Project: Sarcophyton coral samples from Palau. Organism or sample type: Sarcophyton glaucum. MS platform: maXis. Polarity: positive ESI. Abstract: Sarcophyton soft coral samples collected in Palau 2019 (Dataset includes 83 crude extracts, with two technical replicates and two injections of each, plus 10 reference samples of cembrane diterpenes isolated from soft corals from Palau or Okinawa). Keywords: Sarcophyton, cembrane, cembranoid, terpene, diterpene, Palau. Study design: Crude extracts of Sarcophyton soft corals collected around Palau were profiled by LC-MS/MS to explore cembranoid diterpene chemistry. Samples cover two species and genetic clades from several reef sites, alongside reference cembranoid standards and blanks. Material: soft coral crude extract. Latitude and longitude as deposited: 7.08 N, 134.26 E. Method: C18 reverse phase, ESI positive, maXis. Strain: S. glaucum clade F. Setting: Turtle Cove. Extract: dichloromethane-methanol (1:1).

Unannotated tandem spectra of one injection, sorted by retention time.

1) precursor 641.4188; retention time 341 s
323.188 3.4 / 325.204 40.8 / 326.207 7.7 / 339.184 100.0 / 340.187 20.8 / 341.194 4.3 / 343.215 3.4

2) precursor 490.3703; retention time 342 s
104.080 53.8 / 105.084 3.0 / 132.078 18.7 / 133.082 1.6 / 490.371 100.0

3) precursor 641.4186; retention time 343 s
322.196 4.1 / 323.189 6.8 / 325.204 100.0 / 326.207 18.4 / 327.218 6.7 / 339.184 85.5 / 340.188 17.9 / 341.198 20.6 / 342.203 3.8 / 343.216 10.9

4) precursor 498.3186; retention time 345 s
152.046 8.5 / 277.201 4.2 / 358.297 4.8 / 363.279 5.4 / 374.295 46.0 / 375.299 12.5 / 418.324 6.9 / 434.318 60.7 / 435.323 17.0 / 438.296 88.8 / 439.298 27.5 / 440.294 6.2 / 498.319 100.0

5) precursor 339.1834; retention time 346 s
93.040 2.8 / 95.056 2.2 / 105.041 1.4 / 107.059 2.0 / 111.056 1.1 / 117.043 1.2 / 119.057 2.0 / 120.062 1.5 / 121.076 2.1 / 131.061 1.1 / 132.064 1.2 / 133.078 3.1 / 135.094 2.2 / 136.099 1.7 / 141.048 1.1 / 143.066 1.4 / 148.063 1.0 / 149.070 1.1 / 157.080 1.2 / 158.086 1.0 / 159.094 2.5 / 163.089 1.5 / 167.021 1.1 / 167.066 1.2 / 172.080 1.1 / 189.083 1.7 / 197.077 1.2 / 198.088 1.6 / 202.144 1.0 / 219.042 1.1 / 237.085 1.0 / 245.083 1.3 / 307.124 1.3 / 324.312 1.2 / 337.157 1.7 / 339.184 100.0

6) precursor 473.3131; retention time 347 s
189.085 3.1 / 313.190 4.3 / 322.195 100.0 / 322.697 50.8 / 323.198 12.5 / 331.201 27.9 / 331.703 14.9 / 332.204 3.6 / 341.169 6.3 / 359.181 9.2 / 377.193 3.1

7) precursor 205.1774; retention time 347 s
67.023 4.7 / 77.008 3.0 / 79.024 14.1 / 81.039 19.8 / 91.026 23.6 / 93.042 56.9 / 95.058 12.4 / 105.043 31.9 / 107.059 24.5 / 108.062 3.0 / 109.075 7.8 / 117.045 3.4 / 119.061 13.9 / 120.069 3.9 / 121.076 100.0 / 122.078 6.8 / 131.066 3.3 / 133.053 5.2 / 133.077 9.6 / 135.094 5.7 / 145.078 7.6 / 147.094 5.0 / 149.110 16.1 / 156.071 4.0

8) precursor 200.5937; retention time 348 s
81.042 17.2 / 91.025 18.1 / 93.042 32.7 / 105.043 44.3 / 107.059 37.9 / 119.060 37.9 / 128.038 19.9 / 128.997 19.9 / 129.047 30.8 / 131.062 42.1 / 133.077 24.2 / 142.054 46.2 / 143.062 63.7 / 144.070 29.1 / 145.043 18.8 / 145.078 100.0 / 146.085 15.1 / 147.095 15.3 / 154.048 14.7 / 156.071 23.2 / 157.047 16.2 / 157.080 87.2 / 158.087 40.3 / 159.060 23.6 / 159.094 63.5 / 160.063 15.8 / 161.076 14.6 / 169.080 35.7 / 171.098 18.4 / 173.075 16.1 / 173.112 27.8 / 180.078 15.6 / 183.099 15.1 / 184.104 21.1 / 186.082 26.3 / 186.121 15.6

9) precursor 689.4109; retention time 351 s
322.193 3.5 / 323.188 11.2 / 324.191 3.8 / 325.203 9.9 / 326.206 3.4 / 327.220 5.3 / 341.170 17.6 / 342.176 3.7 / 343.184 3.7 / 359.180 30.2 / 360.185 7.4 / 370.262 5.0 / 371.182 10.8 / 377.191 4.8 / 383.212 98.7 / 384.215 41.0 / 385.226 22.3 / 386.231 5.5 / 387.177 100.0 / 388.180 21.4 / 389.189 10.1 / 405.188 58.4 / 406.192 13.3 / 407.199 4.2

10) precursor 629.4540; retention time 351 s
325.204 100.0 / 326.207 22.1 / 327.219 38.8 / 328.223 7.5

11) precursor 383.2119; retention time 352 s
81.039 2.3 / 95.058 2.5 / 105.042 1.5 / 107.061 3.8 / 109.074 1.6 / 119.061 1.3 / 121.038 1.3 / 121.075 2.4 / 125.070 1.5 / 131.061 1.5 / 133.077 3.8 / 135.091 1.9 / 137.071 1.3 / 145.079 1.7 / 147.093 1.5 / 157.087 1.2 / 159.096 1.6 / 161.075 1.4 / 169.079 1.3 / 171.092 1.5 / 173.076 1.3 / 175.091 1.5 / 195.154 1.3 / 323.189 36.2 / 324.192 5.9 / 325.203 10.2 / 326.207 1.5 / 327.224 1.6 / 340.197 1.3 / 341.172 3.6 / 341.200 2.6 / 359.182 4.5 / 380.327 2.1 / 381.198 1.7 / 381.329 1.4 / 383.212 100.0

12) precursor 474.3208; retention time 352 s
147.094 4.4 / 180.079 3.9 / 189.086 7.0 / 198.091 4.9 / 313.190 5.2 / 314.197 18.1 / 314.698 9.4 / 322.195 100.0 / 322.696 45.4 / 323.201 19.1 / 323.702 6.6 / 324.197 6.1 / 331.201 33.6 / 331.704 16.9 / 332.204 7.4 / 341.169 8.5 / 343.185 3.5 / 352.311 9.1 / 359.182 14.3 / 377.193 4.5

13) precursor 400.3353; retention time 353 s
84.999 100.0 / 144.079 11.5 / 239.223 5.3 / 341.259 21.1 / 342.263 3.7 / 400.335 76.8

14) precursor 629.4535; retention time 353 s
325.203 100.0 / 326.207 20.2 / 327.219 54.3 / 328.223 9.5

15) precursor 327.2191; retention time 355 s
105.043 2.5 / 109.075 1.3 / 119.061 1.4 / 121.076 1.3 / 133.077 2.5 / 145.079 1.8 / 147.094 2.9 / 157.080 1.8 / 159.096 1.9 / 161.115 2.0 / 169.079 1.6 / 173.111 2.0 / 185.112 2.4 / 197.111 1.3 / 199.130 1.2 / 241.182 1.1 / 269.211 2.0 / 282.303 1.1 / 325.204 36.9 / 327.218 100.0

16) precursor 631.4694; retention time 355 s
325.203 31.1 / 326.207 7.0 / 327.219 100.0 / 328.222 22.1 / 329.228 3.3

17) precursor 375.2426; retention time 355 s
81.039 1.9 / 93.039 2.0 / 105.044 2.5 / 107.058 5.3 / 119.058 3.6 / 131.065 1.9 / 133.077 4.2 / 135.059 2.2 / 141.000 2.0 / 143.066 2.0 / 145.076 2.7 / 159.096 4.9 / 161.109 2.6 / 163.055 2.2 / 170.989 1.9 / 172.079 2.5 / 173.073 3.2 / 181.086 4.3 / 183.098 2.9 / 215.125 2.3 / 221.112 2.9 / 247.081 2.1 / 262.160 2.0 / 294.270 4.0 / 295.168 2.4 / 298.051 2.4 / 300.055 2.1 / 306.062 5.1 / 313.069 3.3 / 315.067 3.1 / 343.184 6.4 / 359.179 4.4 / 361.194 4.6 / 373.188 2.8 / 373.225 4.7 / 375.242 100.0

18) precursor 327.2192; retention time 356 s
81.039 4.7 / 91.026 3.9 / 93.041 8.0 / 95.058 5.1 / 105.043 4.2 / 107.059 6.1 / 109.076 3.5 / 112.965 4.2 / 119.060 6.1 / 121.075 6.0 / 131.060 3.5 / 133.078 4.3 / 143.065 3.9 / 145.080 5.1 / 147.094 5.4 / 157.080 3.2 / 159.097 3.7 / 161.110 4.2 / 163.128 3.0 / 164.081 3.0 / 171.096 3.2 / 173.088 4.3 / 185.114 3.6 / 269.214 4.1 / 325.203 100.0 / 327.219 96.7

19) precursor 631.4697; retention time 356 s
323.189 12.5 / 324.192 10.3 / 325.203 100.0 / 326.207 21.2 / 327.219 100.0 / 328.223 22.4 / 329.232 5.7

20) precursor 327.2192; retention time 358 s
81.041 4.1 / 93.040 3.0 / 95.056 5.8 / 105.044 6.9 / 107.058 6.1 / 109.075 3.7 / 112.967 3.2 / 119.060 5.5 / 121.076 4.8 / 135.093 3.4 / 143.063 3.9 / 145.079 6.6 / 147.094 5.5 / 149.111 4.6 / 157.079 8.1 / 159.096 3.7 / 161.112 4.6 / 171.096 7.3 / 185.115 3.7 / 187.132 3.3 / 199.130 7.6 / 201.147 3.5 / 269.214 7.3 / 325.203 100.0 / 327.219 59.7

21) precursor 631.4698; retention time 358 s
306.199 4.5 / 315.205 4.6 / 325.204 38.6 / 326.207 8.8 / 327.220 100.0 / 328.223 21.7 / 329.228 3.4 / 343.185 11.3 / 361.197 5.6 / 611.414 3.3

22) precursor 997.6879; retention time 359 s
371.182 45.5 / 372.185 9.2 / 387.177 8.9 / 389.193 62.0 / 390.197 14.1 / 391.200 3.1 / 405.188 5.7 / 407.204 68.1 / 408.208 15.9 / 409.210 3.1 / 425.216 15.3 / 426.219 3.8 / 693.442 100.0 / 694.445 47.3 / 695.449 11.7

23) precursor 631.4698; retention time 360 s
325.204 100.0 / 326.207 22.8 / 327.219 93.3 / 328.223 19.0 / 343.187 3.5

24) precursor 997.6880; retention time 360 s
104.079 3.1 / 159.096 3.1 / 171.096 4.4 / 173.116 3.2 / 307.219 3.6 / 325.202 7.3 / 327.219 12.9 / 339.179 4.0 / 341.197 5.4 / 343.138 3.1 / 343.182 8.3 / 345.188 3.1 / 371.184 32.7 / 372.185 8.1 / 373.184 3.5 / 383.216 10.9 / 387.177 38.7 / 388.173 6.9 / 389.193 87.6 / 390.195 16.9 / 391.187 3.4 / 391.218 3.7 / 395.158 3.5 / 405.189 31.9 / 406.193 5.6 / 407.204 100.0 / 408.209 20.6 / 409.213 4.7 / 425.215 14.1 / 509.149 3.3 / 677.432 3.7 / 691.422 11.9 / 692.436 10.9 / 693.441 85.1 / 694.446 40.4 / 695.449 14.8

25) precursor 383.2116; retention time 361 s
81.040 4.7 / 91.024 2.9 / 93.042 2.7 / 95.058 6.0 / 105.043 11.2 / 107.059 6.4 / 109.074 2.8 / 119.060 4.9 / 121.075 8.1 / 123.056 2.3 / 131.061 4.9 / 133.077 10.0 / 135.094 6.5 / 143.061 3.5 / 145.079 8.6 / 147.094 7.7 / 149.110 2.7 / 151.091 2.2 / 157.081 4.5 / 159.094 3.8 / 161.113 4.7 / 165.070 2.3 / 171.100 4.7 / 173.111 3.3 / 177.071 3.4 / 185.114 3.0 / 189.109 2.7 / 199.130 7.2 / 307.150 2.8 / 323.188 70.6 / 324.191 14.7 / 325.206 6.5 / 327.218 4.6 / 359.182 2.7 / 381.193 2.5 / 383.212 100.0

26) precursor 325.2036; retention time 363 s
79.023 2.8 / 81.039 3.9 / 91.028 2.9 / 93.042 6.0 / 95.058 4.3 / 105.044 7.5 / 107.057 7.0 / 109.076 7.0 / 119.061 7.8 / 121.074 6.1 / 126.986 2.4 / 129.044 3.0 / 131.059 3.8 / 137.003 2.9 / 141.002 2.5 / 145.077 4.0 / 147.095 5.0 / 153.106 2.4 / 155.062 2.4 / 157.078 3.5 / 159.092 2.6 / 161.112 4.9 / 163.129 3.6 / 165.000 2.4 / 171.095 3.5 / 180.079 5.7 / 183.011 2.6 / 201.143 3.6 / 211.047 3.2 / 231.072 2.9 / 264.256 3.6 / 282.305 4.0 / 296.320 2.7 / 307.145 3.3 / 323.188 4.6 / 325.204 100.0

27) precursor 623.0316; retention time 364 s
269.924 4.2 / 289.931 4.7 / 323.187 7.4 / 325.203 9.7 / 331.943 8.3 / 351.951 5.9 / 373.957 3.6 / 393.962 14.5 / 413.971 9.3 / 415.965 8.9 / 455.983 14.7 / 457.978 3.8 / 475.988 15.8 / 477.986 27.6 / 478.983 3.7 / 540.004 77.3 / 541.007 10.4 / 558.015 28.9 / 623.031 100.0

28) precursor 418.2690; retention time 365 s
109.074 1.9 / 131.063 3.2 / 135.095 1.4 / 145.080 1.5 / 149.074 1.6 / 150.067 8.4 / 165.069 1.6 / 171.012 2.1 / 175.097 1.9 / 175.128 2.2 / 187.132 1.7 / 201.023 1.4 / 212.054 2.3 / 218.135 25.8 / 219.139 6.3 / 227.077 1.6 / 286.203 6.4 / 291.153 1.7 / 343.182 2.2 / 354.268 46.9 / 355.272 9.6 / 356.275 2.4 / 357.228 1.6 / 361.196 2.9 / 403.246 6.9 / 416.309 1.4 / 418.269 100.0

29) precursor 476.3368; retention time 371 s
81.039 4.3 / 95.057 8.3 / 109.073 4.7 / 121.076 4.5 / 124.966 14.6 / 142.978 7.3 / 160.990 4.3 / 161.111 4.6 / 172.081 33.1 / 181.087 100.0 / 189.086 5.3 / 190.092 21.8 / 198.091 5.7 / 199.098 6.0 / 206.096 5.3 / 215.102 11.3 / 223.100 10.7 / 224.110 7.3 / 291.153 4.2 / 293.131 6.9 / 317.168 4.2 / 323.201 8.5 / 323.702 6.6 / 324.211 35.0 / 324.711 18.3 / 325.212 6.3 / 341.169 4.1 / 343.186 51.5 / 344.190 12.5 / 359.180 6.0 / 361.197 18.9 / 362.199 4.4 / 379.208 5.8 / 416.215 8.7 / 417.221 4.7 / 473.282 5.7

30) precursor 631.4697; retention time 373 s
325.204 36.1 / 326.207 7.9 / 327.219 100.0 / 328.223 22.5

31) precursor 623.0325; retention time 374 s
289.931 4.2 / 325.202 6.0 / 331.944 8.6 / 351.952 6.5 / 353.947 3.6 / 373.953 3.7 / 393.963 17.0 / 413.970 8.5 / 415.966 12.3 / 455.982 15.2 / 457.977 6.0 / 475.989 17.3 / 477.986 29.4 / 540.004 79.6 / 541.007 7.4 / 558.015 27.6 / 623.032 100.0

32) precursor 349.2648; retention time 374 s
95.058 3.1 / 109.038 6.6 / 119.060 3.1 / 121.076 3.5 / 123.055 28.8 / 135.057 4.2 / 147.096 4.6 / 151.090 3.5 / 179.124 100.0 / 180.128 12.7 / 193.141 3.9 / 275.187 3.5 / 293.199 19.6 / 294.202 3.2 / 331.253 3.6 / 349.264 36.5

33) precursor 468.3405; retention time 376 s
98.957 12.6 / 142.003 5.0 / 154.989 10.5 / 173.000 5.9 / 294.304 100.0 / 295.307 22.3 / 312.315 26.8 / 313.319 5.8 / 327.315 4.2 / 392.284 5.2 / 425.297 4.2 / 448.314 7.0 / 466.324 9.8

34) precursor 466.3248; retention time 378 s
154.989 6.1 / 294.304 100.0 / 295.307 25.2 / 312.315 25.2 / 313.319 6.8 / 392.284 6.5 / 448.313 6.3 / 466.325 9.4

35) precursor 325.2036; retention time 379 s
58.034 2.9 / 81.040 4.5 / 119.061 4.4 / 128.996 2.1 / 131.061 3.7 / 133.076 2.6 / 135.057 2.4 / 135.094 2.3 / 145.077 5.4 / 147.095 3.6 / 150.044 1.9 / 172.932 1.9 / 173.111 2.0 / 181.085 4.3 / 183.043 1.9 / 183.095 3.3 / 196.115 3.0 / 198.091 2.6 / 209.104 1.9 / 210.946 2.1 / 261.064 2.2 / 267.193 1.9 / 269.204 2.0 / 282.302 2.8 / 323.187 4.3 / 325.203 100.0

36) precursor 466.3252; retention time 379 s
154.989 5.8 / 294.304 100.0 / 295.307 22.4 / 312.315 22.1 / 313.319 6.8 / 392.285 5.5 / 448.313 5.6 / 464.233 3.7 / 466.324 6.8

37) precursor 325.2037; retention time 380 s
81.039 3.2 / 91.028 3.7 / 93.042 7.3 / 95.060 4.0 / 98.070 3.1 / 105.041 3.2 / 107.060 9.7 / 109.074 6.0 / 119.061 11.8 / 131.059 3.9 / 133.079 4.8 / 136.908 5.7 / 143.063 3.1 / 145.077 6.1 / 148.100 4.5 / 149.111 3.3 / 156.070 4.9 / 157.000 3.5 / 157.078 4.9 / 159.098 5.4 / 171.102 6.7 / 184.053 5.8 / 185.112 3.3 / 195.021 3.2 / 198.950 3.7 / 199.130 3.5 / 211.136 3.3 / 213.144 3.5 / 233.091 3.3 / 273.004 3.3 / 273.106 3.4 / 282.306 6.1 / 287.218 3.7 / 312.014 3.1 / 325.204 100.0

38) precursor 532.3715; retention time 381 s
86.067 3.4 / 104.080 20.4 / 146.959 5.8 / 473.296 100.0 / 474.300 26.3 / 475.303 4.4 / 532.372 14.3

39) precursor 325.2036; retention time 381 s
79.023 1.3 / 104.081 1.2 / 105.040 1.3 / 110.073 1.1 / 119.063 1.6 / 121.076 3.0 / 123.093 1.6 / 133.080 3.7 / 135.093 2.6 / 145.076 1.9 / 147.093 1.4 / 157.078 1.2 / 161.110 1.6 / 162.926 1.2 / 163.079 1.1 / 171.096 1.9 / 172.934 1.3 / 174.992 1.1 / 180.910 1.6 / 184.054 3.4 / 185.122 1.7 / 192.938 1.9 / 197.115 2.4 / 211.132 2.8 / 228.963 1.3 / 233.071 1.4 / 236.972 1.3 / 269.097 1.5 / 275.161 2.4 / 323.183 2.5 / 325.204 100.0

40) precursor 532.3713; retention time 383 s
86.067 4.6 / 104.080 20.5 / 146.959 6.4 / 473.296 100.0 / 474.299 24.6 / 475.300 3.3 / 532.373 15.7
